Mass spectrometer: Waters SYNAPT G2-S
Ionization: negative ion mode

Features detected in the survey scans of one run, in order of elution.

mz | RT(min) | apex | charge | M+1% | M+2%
427.192 | 5.50 | 4.9e2 | - | - | -
351.045 | 5.50 | 4.6e2 | - | - | -
357.000 | 5.50 | 2.9e2 | - | - | -
387.161 | 5.52 | 1.7e3 | - | - | -
273.169 | 5.52 | 9.0e2 | - | - | -
477.171 | 5.52 | 3.5e2 | - | - | -
109.029 | 5.54 | 2.9e3 | - | - | -
135.008 | 5.54 | 2.1e3 | - | - | -
557.125 | 5.54 | 1.7e3 | - | - | -
547.009 | 5.54 | 6.5e2 | - | - | -
415.189 | 5.54 | 4.4e2 | - | - | -
579.108 | 5.54 | 4.1e2 | 1 | 60 | -
549.023 | 5.54 | 3.5e2 | - | - | -
268.154 | 5.54 | 3.4e2 | - | - | -
270.132 | 5.56 | 7.0e2 | - | - | -
345.152 | 5.56 | 4.9e2 | - | - | -
259.095 | 5.56 | 4.1e2 | - | - | -
337.013 | 5.56 | 3.9e2 | - | - | -
242.138 | 5.58 | 2.7e3 | 1 | 14 | -
116.034 | 5.58 | 9.7e2 | - | - | -
453.168 | 5.58 | 7.1e2 | - | - | -
411.165 | 5.58 | 5.5e2 | - | - | -
665.156 | 5.58 | 3.7e2 | - | - | -
187.097 | 5.58 | 3.1e2 | - | - | -
271.062 | 5.58 | 2.6e2 | - | - | -
857.161 | 5.58 | 2.4e2 | - | - | -
196.096 | 5.59 | 1.7e3 | - | - | -
336.022 | 5.59 | 1.4e3 | - | - | -
695.166 | 5.59 | 1.2e3 | 1 | 33 | -
397.143 | 5.59 | 1.1e3 | - | - | -
260.987 | 5.59 | 3.9e2 | - | - | -
562.982 | 5.59 | 3.8e2 | - | - | -
459.087 | 5.61 | 2.2e3 | 1 | 23 | -
447.124 | 5.61 | 7.3e2 | - | - | -
229.144 | 5.61 | 6.0e2 | - | - | -
366.033 | 5.61 | 5.1e2 | - | - | -
262.110 | 5.61 | 4.8e2 | - | - | -
413.176 | 5.61 | 4.8e2 | - | - | -
315.099 | 5.61 | 3.9e2 | - | - | -
248.987 | 5.61 | 3.3e2 | - | - | -
262.010 | 5.61 | 3.2e2 | - | - | -
337.018 | 5.61 | 2.7e2 | - | - | -
545.036 | 5.61 | 2.6e2 | - | - | -
509.009 | 5.61 | 2.5e2 | - | - | -
245.138 | 5.63 | 2.4e3 | 1 | 18 | -
154.022 | 5.63 | 1.6e3 | 1 | 17 | -
404.167 | 5.63 | 1.4e3 | 1 | 27 | -
415.184 | 5.63 | 1.1e3 | - | - | -
543.037 | 5.63 | 4.9e2 | - | - | -
477.136 | 5.63 | 4.6e2 | - | - | -
573.049 | 5.63 | 3.8e2 | - | - | -
376.140 | 5.63 | 3.6e2 | - | - | -
167.049 | 5.63 | 3.6e2 | - | - | -
598.118 | 5.63 | 3.0e2 | - | - | -
333.620 | 5.63 | 2.7e2 | - | - | -
267.064 | 5.64 | 2.9e3 | 1 | 19 | -
175.024 | 5.64 | 2.2e3 | - | - | -
166.086 | 5.64 | 1.8e3 | - | - | -
343.116 | 5.64 | 1.6e3 | - | - | -
113.024 | 5.64 | 1.4e3 | - | - | -
224.046 | 5.64 | 1.3e3 | - | - | -
777.102 | 5.64 | 1.2e3 | - | - | -
252.040 | 5.64 | 1.1e3 | - | - | -
511.077 | 5.64 | 1.1e3 | - | - | -
195.044 | 5.64 | 1.1e3 | - | - | -
393.119 | 5.64 | 7.8e2 | - | - | -
541.059 | 5.64 | 7.7e2 | - | - | -
299.184 | 5.64 | 7.4e2 | - | - | -
563.041 | 5.64 | 7.4e2 | - | - | -
373.183 | 5.64 | 5.9e2 | - | - | -
527.083 | 5.64 | 5.7e2 | - | - | -
208.051 | 5.64 | 5.0e2 | - | - | -
887.192 | 5.64 | 4.4e2 | - | - | -
639.137 | 5.64 | 4.2e2 | - | - | -
333.730 | 5.64 | 4.1e2 | - | - | -
333.312 | 5.64 | 2.5e2 | - | - | -
365.029 | 5.66 | 2.4e3 | - | - | -
285.038 | 5.66 | 1.7e3 | - | - | -
688.994 | 5.66 | 1.6e3 | 1 | 48 | 21
223.038 | 5.66 | 1.1e3 | - | - | -
445.073 | 5.66 | 9.2e2 | - | - | -
271.059 | 5.66 | 7.2e2 | - | - | -
137.096 | 5.66 | 3.2e2 | - | - | -
712.068 | 5.66 | 3.1e2 | - | - | -
333.746 | 5.66 | 2.9e2 | - | - | -
881.015 | 5.66 | 2.6e2 | - | - | -
221.078 | 5.68 | 3.5e3 | - | - | -
445.239 | 5.68 | 1.6e3 | - | - | -
452.951 | 5.68 | 1.5e3 | - | - | -
507.143 | 5.68 | 1.4e3 | - | - | -
209.059 | 5.68 | 9.3e2 | - | - | -
285.075 | 5.68 | 8.9e2 | - | - | -
559.105 | 5.68 | 7.8e2 | - | - | -
528.046 | 5.68 | 7.4e2 | - | - | -
196.051 | 5.68 | 4.4e2 | - | - | -
577.113 | 5.68 | 4.3e2 | - | - | -
297.167 | 5.68 | 3.9e2 | - | - | -
437.142 | 5.68 | 3.7e2 | - | - | -
251.128 | 5.68 | 3.2e2 | - | - | -
529.037 | 5.68 | 2.7e2 | - | - | -
285.132 | 5.71 | 2.8e3 | - | - | -
479.098 | 5.71 | 1.6e3 | - | - | -
449.104 | 5.71 | 1.4e3 | 1 | 34 | -
395.166 | 5.71 | 1.2e3 | - | - | -
225.054 | 5.71 | 9.7e2 | - | - | -
241.143 | 5.71 | 9.0e2 | - | - | -
427.157 | 5.71 | 7.1e2 | - | - | -
498.073 | 5.71 | 5.1e2 | - | - | -
421.108 | 5.71 | 4.7e2 | - | - | -
400.991 | 5.71 | 4.1e2 | - | - | -
704.970 | 5.71 | 3.6e2 | - | - | -
454.962 | 5.71 | 2.5e2 | - | - | -
463.119 | 5.72 | 3.7e3 | 1 | 25 | -
197.117 | 5.72 | 1.0e3 | - | - | -
349.198 | 5.72 | 1.0e3 | - | - | -
385.147 | 5.72 | 9.0e2 | - | - | -
336.026 | 5.72 | 6.3e2 | - | - | -
358.128 | 5.72 | 6.1e2 | - | - | -
455.147 | 5.72 | 5.9e2 | - | - | -
266.099 | 5.72 | 5.1e2 | - | - | -
371.077 | 5.72 | 5.1e2 | - | - | -
372.134 | 5.72 | 4.5e2 | - | - | -
441.211 | 5.72 | 3.3e2 | - | - | -
372.144 | 5.72 | 3.2e2 | - | - | -
409.178 | 5.72 | 2.8e2 | - | - | -
575.264 | 5.72 | 2.7e2 | - | - | -
421.204 | 5.74 | 3.1e3 | - | - | -
351.014 | 5.74 | 2.7e3 | 1 | 20 | -
381.097 | 5.74 | 2.3e3 | 1 | 25 | 8
555.109 | 5.74 | 7.7e2 | - | - | -
197.059 | 5.74 | 4.9e2 | - | - | -
333.149 | 5.74 | 3.8e2 | - | - | -
827.148 | 5.74 | 3.3e2 | - | - | -
542.029 | 5.74 | 3.1e2 | - | - | -
453.954 | 5.74 | 3.0e2 | - | - | -
507.108 | 5.74 | 2.9e2 | - | - | -
441.172 | 5.74 | 2.8e2 | - | - | -
637.133 | 5.74 | 2.7e2 | - | - | -
457.205 | 5.74 | 2.6e2 | - | - | -
429.208 | 5.76 | 2.5e3 | 1 | 21 | -
527.041 | 5.76 | 2.3e3 | - | - | -
497.070 | 5.76 | 1.7e3 | - | - | -
459.219 | 5.76 | 1.4e3 | - | - | -
443.187 | 5.76 | 1.4e3 | - | - | -
439.159 | 5.76 | 1.1e3 | - | - | -
244.153 | 5.76 | 9.3e2 | - | - | -
421.155 | 5.76 | 4.8e2 | - | - | -
337.007 | 5.76 | 4.8e2 | - | - | -
373.144 | 5.76 | 4.3e2 | - | - | -
462.960 | 5.76 | 4.2e2 | - | - | -
321.041 | 5.76 | 3.9e2 | - | - | -
363.163 | 5.78 | 2.9e3 | 1 | 19 | -
257.081 | 5.78 | 1.3e3 | - | - | -
359.168 | 5.78 | 9.8e2 | - | - | -
301.145 | 5.78 | 9.1e2 | - | - | -
367.009 | 5.78 | 8.3e2 | - | - | -
345.152 | 5.78 | 6.5e2 | - | - | -
287.184 | 5.78 | 6.1e2 | - | - | -
266.138 | 5.78 | 4.7e2 | - | - | -
333.723 | 5.78 | 3.1e2 | - | - | -
306.135 | 5.78 | 2.6e2 | - | - | -
271.153 | 5.79 | 2.7e3 | 1 | 19 | -
429.172 | 5.79 | 6.0e2 | - | - | -
218.977 | 5.79 | 5.9e2 | - | - | -
240.041 | 5.79 | 5.0e2 | - | - | -
529.057 | 5.79 | 4.9e2 | - | - | -
243.122 | 5.79 | 2.9e2 | - | - | -
432.219 | 5.81 | 3.1e3 | - | - | -
542.025 | 5.81 | 8.7e2 | 1 | 53 | -
535.046 | 5.81 | 6.4e2 | 1 | 26 | -
361.180 | 5.81 | 3.7e2 | - | - | -
402.152 | 5.81 | 3.0e2 | - | - | -
289.162 | 5.81 | 2.8e2 | - | - | -
833.334 | 5.81 | 2.5e2 | - | - | -
419.223 | 5.83 | 2.9e3 | - | - | -
273.168 | 5.83 | 1.0e3 | - | - | -
401.141 | 5.83 | 9.8e2 | - | - | -
215.001 | 5.83 | 8.8e2 | - | - | -
425.175 | 5.83 | 7.9e2 | - | - | -
225.112 | 5.83 | 6.6e2 | - | - | -
357.001 | 5.83 | 6.3e2 | - | - | -
349.083 | 5.83 | 4.4e2 | - | - | -
245.009 | 5.83 | 4.3e2 | - | - | -
543.021 | 5.83 | 3.1e2 | - | - | -
505.088 | 5.83 | 2.5e2 | - | - | -
358.129 | 5.84 | 2.0e3 | 1 | 20 | -
268.036 | 5.84 | 1.8e3 | - | - | -
525.147 | 5.84 | 1.5e3 | 1 | 20 | -
287.148 | 5.84 | 1.4e3 | - | - | -
157.123 | 5.84 | 8.8e2 | - | - | -
621.102 | 5.84 | 8.3e2 | 1 | 32 | -
135.044 | 5.84 | 4.4e2 | - | - | -
461.232 | 5.84 | 4.0e2 | - | - | -
563.003 | 5.84 | 3.3e2 | - | - | -
287.021 | 5.84 | 3.0e2 | - | - | -
801.322 | 5.86 | 2.7e3 | 1 | 34 | -
541.022 | 5.86 | 2.6e3 | - | - | -
303.142 | 5.86 | 2.1e3 | - | - | -
477.135 | 5.86 | 2.0e3 | - | - | -
175.024 | 5.86 | 1.9e3 | - | - | -
